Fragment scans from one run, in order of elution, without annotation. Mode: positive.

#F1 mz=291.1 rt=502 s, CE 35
129.0:100.0
273.0:39.6
185.1:25.3
245.1:20.4
250.0:13.6
274.2:13.0
247.0:10.2
175.1:9.7
231.0:8.9
263.3:6.7
275.4:5.9
276.3:5.8
260.9:5.0
248.5:4.6
232.1:3.8
255.1:3.1
282.1:3.1
217.0:3.0
241.2:3.0
201.2:2.9
220.1:2.6
206.1:2.4

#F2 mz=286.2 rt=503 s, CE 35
269.0:100.0
107.0:18.2
268.3:16.3
185.0:1.6
241.3:1.3
242.2:1.1

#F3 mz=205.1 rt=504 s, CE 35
188.1:100.0
144.1:98.8
159.0:55.4
74.0:49.9
120.1:33.8
102.1:24.1
187.1:22.3
186.1:11.0
145.1:10.9
163.0:10.8
189.2:8.9
177.0:6.9
161.1:6.6
160.1:6.5
118.1:4.1
165.1:3.6
181.1:3.0
154.2:2.9
183.0:2.9
170.1:2.7
169.1:2.6
75.1:2.5

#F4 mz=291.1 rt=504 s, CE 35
129.0:100.0
273.2:50.0
185.1:21.8
274.2:14.2
250.1:11.7
245.1:11.7
175.2:9.7
275.3:9.6
249.2:9.1
247.0:8.7
272.4:8.2
248.3:7.8
231.0:6.7
201.1:6.3
263.1:5.9
144.1:4.5
262.3:4.5
189.5:4.3
261.2:3.7
233.2:3.5
244.5:3.4
255.0:3.1

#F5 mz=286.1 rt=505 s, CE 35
269.1:100.0
107.1:15.3
268.4:14.4
240.1:1.4
185.2:1.2

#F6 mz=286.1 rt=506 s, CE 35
269.1:100.0
268.4:18.9
107.0:16.7
240.1:1.2

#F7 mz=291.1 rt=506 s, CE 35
129.0:100.0
273.0:36.5
185.2:33.4
244.9:17.2
277.3:12.0
249.9:10.4
249.2:10.1
231.2:10.0
241.0:9.2
274.4:8.5
261.1:7.3
263.1:7.1
248.1:6.5
275.1:6.3
267.9:5.8
175.2:5.6
247.0:5.4
233.2:5.2
255.1:4.4
216.9:4.2
262.2:3.9
225.1:3.8

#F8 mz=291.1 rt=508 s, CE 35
129.1:100.0
272.9:40.1
185.0:17.8
274.2:16.2
247.1:11.8
245.1:11.0
175.1:10.6
275.3:7.7
250.1:6.2
281.9:6.1
262.4:5.6
276.3:5.0
261.2:4.8
231.1:4.7
249.3:4.4
263.4:4.1
229.2:4.0
217.2:4.0
205.2:3.9
189.1:3.9
144.8:3.5
260.5:3.1

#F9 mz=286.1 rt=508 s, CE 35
269.0:100.0
107.1:15.7
268.3:9.6
185.2:1.5
258.2:1.2
241.0:1.1

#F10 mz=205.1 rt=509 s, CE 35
144.1:100.0
188.1:96.9
73.9:49.3
158.9:45.6
120.1:35.8
102.0:25.5
187.2:13.4
145.1:10.5
189.1:9.0
161.1:5.5
160.0:5.0
186.0:4.6
118.0:4.4
163.1:4.4
71.9:3.6
183.2:3.6
181.0:2.8
170.0:2.5
154.1:2.3
177.1:2.3
121.2:2.0
75.0:1.9

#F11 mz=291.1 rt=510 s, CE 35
129.0:100.0
273.2:37.4
185.1:20.9
245.0:17.3
274.4:13.3
246.9:11.4
291.2:7.8
175.2:7.8
248.2:6.5
231.1:6.0
262.1:5.3
260.9:4.9
187.1:4.8
272.6:4.7
249.4:4.4
250.0:4.4
263.1:4.0
255.1:4.0
233.1:3.6
275.3:3.5
229.1:3.4
216.8:3.3

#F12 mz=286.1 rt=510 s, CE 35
269.0:100.0
107.1:17.1
268.4:15.2
271.3:1.5
240.1:1.3
244.3:1.1

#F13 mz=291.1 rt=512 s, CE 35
129.1:100.0
273.2:63.6
185.1:28.3
245.0:13.2
231.2:11.2
175.1:10.7
247.2:9.0
249.5:8.3
274.3:7.9
261.0:7.8
272.6:7.8
275.5:7.4
282.0:7.3
262.9:7.2
248.3:7.1
250.1:7.1
276.3:6.6
235.1:5.4
246.3:5.4
189.3:5.1
209.7:4.8
193.2:4.7

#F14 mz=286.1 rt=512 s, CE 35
269.0:100.0
107.1:16.4
268.4:14.3
89.1:1.7
185.2:1.5
258.0:1.3
244.4:1.1

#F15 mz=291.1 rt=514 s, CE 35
129.0:100.0
273.2:47.4
185.0:30.9
245.0:20.8
272.6:14.6
217.2:12.8
250.1:12.6
274.2:11.0
282.4:10.8
231.1:10.7
263.3:10.6
275.3:10.6
261.3:10.3
201.1:10.3
232.2:7.3
159.2:6.7
193.3:6.5
175.2:6.1
277.3:5.9
241.3:5.7
255.2:5.6
262.4:5.2

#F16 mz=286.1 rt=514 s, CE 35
269.0:100.0
268.4:20.9
107.0:18.0
240.1:1.4
271.2:1.1

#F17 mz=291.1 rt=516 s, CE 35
129.1:100.0
273.0:47.1
185.0:26.9
274.3:22.1
245.1:21.4
275.3:16.5
231.2:11.3
261.0:10.6
250.1:9.2
248.2:9.1
277.1:8.3
262.3:7.9
276.3:7.0
259.8:6.6
263.3:6.2
247.1:5.0
193.3:4.8
175.2:4.6
177.1:4.5
233.1:4.4
244.3:4.4
268.0:4.1

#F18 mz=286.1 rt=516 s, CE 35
269.1:100.0
268.4:21.7
107.0:17.4
240.2:1.6
271.2:1.5
257.2:1.4
185.3:1.2
242.2:1.1

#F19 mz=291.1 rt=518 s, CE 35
129.1:100.0
273.2:44.1
185.1:27.7
274.3:20.4
245.1:20.1
272.4:13.3
275.3:9.9
249.5:9.4
231.0:9.4
248.1:8.6
263.0:8.0
262.4:7.6
261.1:7.0
200.9:6.4
291.2:6.0
255.1:5.9
159.2:5.6
233.2:5.1
232.1:4.7
277.3:4.7
189.2:4.6
234.3:4.3

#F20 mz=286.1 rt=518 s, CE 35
269.0:100.0
107.0:14.9
267.7:1.6
240.0:1.3

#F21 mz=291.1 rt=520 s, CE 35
129.1:100.0
273.2:41.6
185.1:30.5
245.1:18.7
274.3:13.5
272.5:11.7
262.4:10.4
261.3:10.2
231.2:9.2
232.3:8.2
275.4:7.6
277.2:7.5
250.0:7.4
249.3:7.2
263.2:6.7
175.2:5.8
235.2:5.6
246.1:5.1
248.4:4.3
247.1:4.3
229.2:4.2
207.1:4.0

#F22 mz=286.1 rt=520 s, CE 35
269.0:100.0
107.1:16.1
185.2:1.7
267.7:1.7
241.2:1.1
243.3:1.0

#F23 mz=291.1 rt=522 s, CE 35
129.0:100.0
273.0:57.7
185.2:23.7
245.0:16.3
274.3:14.5
275.3:12.7
260.9:11.9
231.1:11.8
250.0:10.5
189.1:9.0
276.3:8.2
247.2:7.9
263.0:7.9
241.4:7.8
249.3:7.3
186.8:7.1
173.1:6.9
281.7:6.6
225.2:5.8
271.3:5.7
234.1:5.5
193.2:5.1

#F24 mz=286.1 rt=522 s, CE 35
269.0:100.0
107.0:16.6
245.1:1.7
241.2:1.7
240.2:1.4
242.2:1.3
244.2:1.3
185.1:1.3
267.5:1.1

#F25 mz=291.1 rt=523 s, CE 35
129.1:100.0
273.0:59.9
245.1:27.5
185.0:26.7
274.3:19.9
275.4:10.1
261.1:10.0
229.0:9.8
231.2:8.1
263.1:7.5
175.4:7.3
186.9:6.9
201.0:6.7
247.2:5.7
235.2:5.7
276.3:5.5
159.0:5.4
277.3:4.9
248.1:4.7
250.1:4.6
149.1:4.6
147.1:4.3

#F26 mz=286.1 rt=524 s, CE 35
269.0:100.0
107.0:12.1
240.1:1.7
244.0:1.4
241.2:1.4
258.3:1.3
271.3:1.2
185.3:1.2
245.1:1.1

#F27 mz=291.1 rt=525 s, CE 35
129.1:100.0
273.1:48.0
274.3:30.1
185.0:27.6
245.1:17.2
272.5:17.1
249.3:12.6
275.4:10.2
229.2:9.6
277.2:9.2
250.0:9.0
261.3:8.6
276.4:8.6
248.2:7.6
188.9:7.2
231.3:7.2
187.1:6.8
263.3:6.7
247.3:6.6
218.9:6.2
241.0:6.0
244.3:6.0

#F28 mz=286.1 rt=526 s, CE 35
268.9:100.0
107.0:13.2
244.3:1.7
185.2:1.5
243.4:1.4
271.2:1.4
241.3:1.3
267.7:1.3
242.2:1.2
240.1:1.2
227.2:1.2
245.2:1.1
276.6:1.0

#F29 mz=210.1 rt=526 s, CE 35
192.9:100.0
175.0:7.9
195.2:2.7
169.1:1.7
182.2:1.3

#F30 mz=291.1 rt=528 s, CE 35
129.0:100.0
273.1:58.6
185.1:22.8
274.3:21.0
245.1:17.2
272.4:15.2
231.1:13.8
246.0:10.1
277.2:10.1
263.2:10.0
229.1:9.0
261.3:8.6
276.4:7.9
247.2:7.2
275.4:7.0
255.1:7.0
248.3:6.5
234.5:6.3
171.0:5.9
217.3:5.8
249.2:5.8
250.1:5.1

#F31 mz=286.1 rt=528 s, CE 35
269.1:100.0
268.4:21.6
107.1:20.1
244.3:2.1
185.1:1.8
240.1:1.6
271.4:1.3
241.2:1.3
257.6:1.1
250.4:1.0

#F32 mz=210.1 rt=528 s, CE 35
192.9:100.0
175.0:7.7
195.2:2.0
169.0:1.3

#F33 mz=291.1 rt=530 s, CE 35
129.1:100.0
273.0:69.5
185.1:31.9
274.2:23.9
244.9:23.5
261.3:14.7
275.3:14.2
249.0:13.5
231.0:12.7
262.4:8.5
229.0:8.1
175.2:7.9
248.0:7.4
291.3:7.3
276.2:7.2
247.1:7.2
187.1:6.9
193.1:6.4
255.2:6.4
227.0:5.8
263.2:5.5
233.2:5.3

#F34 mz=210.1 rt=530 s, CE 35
193.0:100.0
175.0:7.3
169.0:1.9
195.2:1.8
182.1:1.5

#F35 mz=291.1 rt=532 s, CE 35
129.0:100.0
273.0:75.2
185.1:28.5
274.2:27.8
245.0:24.3
263.0:14.3
231.2:13.1
189.1:11.4
275.3:10.2
247.1:8.7
249.3:8.5
241.2:8.3
260.8:7.7
261.6:7.6
255.1:7.4
193.1:6.5
175.1:6.0
291.1:5.8
187.1:5.8
171.0:5.5
217.0:5.3
277.3:4.6

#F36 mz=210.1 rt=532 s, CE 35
192.9:100.0
175.1:8.1
169.1:1.7
195.2:1.6
187.0:1.1

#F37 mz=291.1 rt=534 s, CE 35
129.0:100.0
273.1:70.4
185.1:31.2
245.1:27.4
274.3:25.3
231.2:19.5
275.3:17.4
262.5:13.6
228.9:13.3
263.3:12.2
249.3:11.3
159.1:11.1
189.2:10.7
225.0:9.4
219.0:8.0
281.7:7.5
260.3:6.8
201.1:6.4
261.2:5.7
250.1:5.7
175.2:5.3
187.2:5.3

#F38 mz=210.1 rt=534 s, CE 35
193.0:100.0
175.1:8.2
195.1:2.2
169.1:1.4
182.2:1.3

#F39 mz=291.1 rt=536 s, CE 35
129.0:100.0
273.0:79.0
274.2:36.9
185.1:25.3
245.1:23.5
261.0:18.7
275.3:18.1
263.1:15.7
231.2:14.9
249.2:14.0
241.3:13.5
201.2:13.3
205.1:9.1
217.0:7.7
276.2:7.3
234.2:6.8
159.0:6.3
255.2:6.2
247.1:6.0
175.1:5.7
250.2:5.5
248.4:5.1

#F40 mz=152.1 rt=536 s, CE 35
135.0:100.0
106.0:34.4
134.2:9.1
111.0:3.7
124.1:1.5
102.1:1.4
152.1:1.2
140.3:1.0

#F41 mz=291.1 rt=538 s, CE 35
129.1:100.0
273.1:63.4
274.2:34.1
185.1:33.2
244.9:27.6
261.1:18.3
231.1:16.8
263.1:15.4
272.4:13.3
275.4:13.3
246.0:13.0
262.3:12.1
249.2:11.6
229.2:10.1
219.0:10.1
247.3:10.1
277.2:8.3
201.1:8.2
276.3:7.4
189.1:7.4
217.3:6.6
248.2:6.2

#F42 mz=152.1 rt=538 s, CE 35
135.0:100.0
106.0:36.1
134.1:7.7
110.9:3.7
124.0:1.8
102.1:1.7
152.0:1.4
55.9:1.2
140.2:1.1

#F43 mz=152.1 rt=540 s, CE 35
135.0:100.0
106.0:35.9
134.0:7.6
111.0:4.0
124.1:1.9
152.0:1.7
102.1:1.3
56.0:1.1

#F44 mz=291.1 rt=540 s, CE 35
129.0:100.0
273.2:88.4
245.0:45.2
274.4:39.5
185.2:28.4
272.5:25.9
261.2:24.4
262.4:21.1
276.4:16.0
249.2:15.3
275.5:14.3
231.2:12.9
277.3:12.4
159.2:10.5
175.1:9.9
187.1:9.5
263.2:9.3
228.9:8.8
248.2:8.4
247.1:8.4
227.0:8.4
291.2:8.3

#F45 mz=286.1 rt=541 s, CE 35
269.0:100.0
107.1:15.5
241.3:2.5
267.5:2.0
244.2:2.0
240.0:2.0
185.2:1.8
271.3:1.8
257.4:1.5
243.1:1.2
262.7:1.1

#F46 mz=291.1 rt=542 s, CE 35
273.0:100.0
129.1:96.0
274.2:31.8
245.0:30.5
231.1:18.8
275.4:18.7
185.1:18.4
262.6:14.5
247.3:13.9
249.4:13.4
188.9:10.9
291.2:10.7
263.3:10.6
241.4:10.1
186.9:10.0
255.0:10.0
276.4:9.5
159.0:9.3
201.1:9.3
246.1:9.3
218.6:8.9
219.2:8.1

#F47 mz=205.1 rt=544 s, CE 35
188.0:100.0
144.1:99.1
158.9:49.1
74.0:41.1
120.0:34.6
102.0:26.7
161.0:13.5
187.2:13.1
176.9:7.1
182.0:5.2
118.1:5.2
163.1:3.7
145.1:3.1
72.0:2.9
170.0:2.6
115.0:2.6
149.0:2.5
164.0:2.0
196.2:1.7
133.1:1.5
190.1:1.4
186.4:1.4

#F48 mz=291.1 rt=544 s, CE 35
129.1:100.0
273.1:99.3
274.3:35.1
185.1:33.1
245.2:31.7
275.4:22.5
231.1:20.8
272.3:19.8
263.2:17.7
248.5:17.1
247.1:15.2
277.3:15.0
175.3:13.8
261.1:11.8
159.1:11.0
262.3:10.9
246.4:10.5
227.1:9.8
206.1:9.7
249.5:9.6
187.2:9.5
260.3:9.2

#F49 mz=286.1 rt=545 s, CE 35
269.0:100.0
107.0:16.4
271.1:3.3
258.2:2.9
185.1:2.7
212.0:1.6
244.4:1.5
240.0:1.3
242.1:1.3
241.0:1.3
243.1:1.1

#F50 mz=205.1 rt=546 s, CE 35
188.1:100.0
144.1:97.4
159.0:60.8
74.0:47.8
120.1:33.7
102.0:25.7
187.1:15.0
161.0:12.9
177.1:7.0
163.1:5.4
170.0:5.2
182.0:5.0
118.0:4.5
164.1:3.9
169.1:3.6
149.1:3.1
145.0:2.8
72.0:2.8
196.0:2.6
154.1:2.5
181.3:2.3
193.1:2.2

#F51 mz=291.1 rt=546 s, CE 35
129.1:100.0
273.1:94.2
245.1:49.1
185.1:26.4
274.2:24.2
261.1:17.8
275.3:15.9
263.2:15.0
231.1:14.2
248.9:13.5
277.1:13.0
276.3:11.8
247.2:9.3
255.0:8.8
243.2:8.8
241.3:8.6
270.5:8.5
225.0:8.1
234.4:7.0
229.1:5.9
175.2:5.9
232.1:5.9

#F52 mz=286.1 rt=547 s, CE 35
269.1:100.0
268.4:30.2
107.0:15.5
185.1:3.3
271.1:2.7
244.2:2.6
240.2:2.3
245.0:2.1
258.3:2.1
250.1:2.0
242.1:1.4
215.2:1.4
201.1:1.3
241.2:1.2
257.4:1.0
229.2:1.0

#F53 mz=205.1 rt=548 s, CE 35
144.1:100.0
188.2:96.8
159.0:65.9
73.9:40.2
120.1:32.3
187.3:29.4
102.0:22.6
160.9:21.7
176.9:11.4
181.7:8.2
145.1:6.7
118.0:5.8
149.0:5.5
170.0:4.7
163.1:4.5
162.0:3.8
164.1:3.4
126.9:2.9
72.0:2.7
169.1:2.4
193.4:2.4
133.0:2.2

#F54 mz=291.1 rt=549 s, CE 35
129.0:100.0
273.0:94.4
245.1:44.4
274.3:30.0
185.0:27.0
275.3:21.3
262.9:19.2
291.3:17.9
241.2:16.6
231.2:15.1
249.0:13.9
191.1:12.5
276.3:12.2
261.1:11.7
255.3:11.7
250.0:11.5
232.1:11.4
159.0:10.7
179.2:10.4
228.8:9.6
206.1:9.4
189.1:9.2

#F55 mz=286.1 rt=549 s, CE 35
269.1:100.0
268.4:38.8
107.0:15.9
271.2:3.4
240.3:3.4
258.3:2.7
244.2:2.7
257.3:2.5
185.2:2.1
241.3:2.0
242.3:1.9
215.1:1.8
227.2:1.8
200.7:1.5
245.0:1.3
124.1:1.2
286.2:1.1
277.1:1.1

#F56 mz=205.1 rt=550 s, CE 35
144.0:100.0
188.1:98.3
159.0:60.2
73.9:43.0
120.0:30.6
187.1:24.6
102.0:23.1
161.1:17.3
177.2:8.1
145.1:7.2
182.1:6.5
181.4:6.0
163.1:5.9
149.0:4.7
170.0:4.3
189.9:4.2
154.2:4.2
118.0:4.1
164.1:3.9
160.4:3.2
184.4:2.9
195.5:2.9

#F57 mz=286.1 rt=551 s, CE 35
269.1:100.0
268.4:20.2
107.1:16.5
185.1:2.6
244.5:2.6
240.0:2.4
271.3:2.3
245.2:2.2
241.0:2.1
243.6:1.5
241.6:1.3
174.2:1.3
124.1:1.2
229.4:1.1
256.2:1.0

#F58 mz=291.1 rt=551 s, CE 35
129.1:100.0
273.2:86.4
274.2:33.1
245.1:26.8
185.1:25.9
277.2:24.9
241.2:20.8
231.1:19.9
275.3:16.6
246.2:14.8
272.5:14.2
249.2:14.1
250.1:13.0
247.1:13.0
263.1:11.9
177.3:11.5
228.4:10.3
187.1:10.2
235.2:8.7
261.4:8.6
205.2:7.9
189.3:7.8

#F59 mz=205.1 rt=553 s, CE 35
144.1:100.0
188.0:93.3
159.1:63.8
74.0:40.4
120.0:33.8
101.9:27.8
187.1:25.2
160.9:19.2
181.8:17.8
177.1:10.0
164.0:6.8
163.1:6.4
145.1:6.3
174.7:5.1
170.0:4.6
149.1:4.5
169.2:4.2
117.9:4.2
196.2:4.1
183.9:4.0
166.1:3.5
189.9:3.3

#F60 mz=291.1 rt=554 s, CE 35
273.1:100.0
129.0:76.7
245.0:37.2
185.2:31.0
274.2:28.0
249.4:19.2
267.8:15.5
241.5:13.5
248.3:11.0
262.3:10.2
261.1:10.2
231.7:10.1
277.4:10.0
255.1:9.9
263.2:9.6
230.9:9.2
275.3:9.2
205.1:7.9
159.2:7.9
228.7:7.4
206.2:7.3
247.1:7.0

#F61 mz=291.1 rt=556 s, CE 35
273.2:100.0
129.1:85.4
274.3:53.2
244.9:33.5
185.1:25.7
272.5:23.5
231.1:22.3
261.0:16.1
275.2:15.9
263.2:15.8
250.1:13.9
217.1:12.8
248.2:12.6
249.2:12.5
276.3:12.3
147.2:12.0
262.2:10.5
206.2:10.3
229.2:8.5
271.1:8.2
247.2:8.2
228.1:8.0

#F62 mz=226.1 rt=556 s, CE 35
208.8:100.0
163.0:10.8
185.1:3.1
180.2:2.6
170.1:1.6
205.3:1.5
211.2:1.2

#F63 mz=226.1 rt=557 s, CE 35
209.1:100.0
208.3:23.8
163.0:14.4
185.1:3.3
180.1:2.2
145.0:1.3
170.1:1.2

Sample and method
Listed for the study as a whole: Medicago truncatula, blank sample
MS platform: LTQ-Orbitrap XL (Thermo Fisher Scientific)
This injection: cultivar: Jemalong A17; tissue: shoot; treatment: 34S-labeled; organism: Medicago truncatula
Data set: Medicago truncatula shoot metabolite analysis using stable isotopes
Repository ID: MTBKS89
